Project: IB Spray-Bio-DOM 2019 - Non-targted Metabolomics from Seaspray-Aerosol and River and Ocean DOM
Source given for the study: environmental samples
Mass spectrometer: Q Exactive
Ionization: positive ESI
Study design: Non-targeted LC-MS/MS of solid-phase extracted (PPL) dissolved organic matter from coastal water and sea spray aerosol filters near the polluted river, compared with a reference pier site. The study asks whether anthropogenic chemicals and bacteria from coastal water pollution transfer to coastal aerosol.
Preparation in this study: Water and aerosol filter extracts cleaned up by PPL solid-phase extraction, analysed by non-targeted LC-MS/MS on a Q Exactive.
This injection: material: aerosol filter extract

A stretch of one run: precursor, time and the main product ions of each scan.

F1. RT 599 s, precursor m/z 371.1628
m=371.162 i=1000, m=352.107 i=30, m=326.332 i=78, m=310.311 i=34, m=297.334 i=32, m=271.030 i=54, m=268.262 i=85, m=125.096 i=29, m=121.101 i=34, m=83.086 i=27

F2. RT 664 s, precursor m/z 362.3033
m=362.300 i=1000, m=169.087 i=41, m=124.076 i=153, m=113.060 i=41, m=101.060 i=51, m=97.065 i=75, m=96.045 i=162, m=91.871 i=46, m=81.070 i=42

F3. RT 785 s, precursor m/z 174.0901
m=174.091 i=417, m=150.975 i=55, m=133.065 i=33, m=132.988 i=34, m=130.063 i=31, m=130.039 i=89, m=105.070 i=50, m=91.980 i=240, m=90.977 i=1000

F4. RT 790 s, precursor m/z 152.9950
m=135.970 i=156, m=129.979 i=366, m=117.960 i=244, m=112.018 i=553, m=111.968 i=816, m=100.014 i=279, m=98.007 i=360, m=89.002 i=1000, m=88.952 i=176, m=88.004 i=164

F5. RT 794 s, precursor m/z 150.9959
m=131.974 i=274, m=113.964 i=531, m=110.020 i=228, m=99.014 i=41, m=96.009 i=32, m=87.004 i=1000, m=77.999 i=226

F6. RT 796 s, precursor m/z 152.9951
m=152.995 i=87, m=129.979 i=476, m=117.960 i=131, m=112.018 i=225, m=111.968 i=1000, m=100.014 i=183, m=98.007 i=244, m=89.002 i=555, m=88.953 i=202, m=88.004 i=89

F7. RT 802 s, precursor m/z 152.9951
m=135.970 i=74, m=129.979 i=509, m=117.960 i=115, m=112.018 i=152, m=111.969 i=1000, m=100.014 i=177, m=98.007 i=248, m=89.002 i=524, m=88.953 i=213, m=88.004 i=103
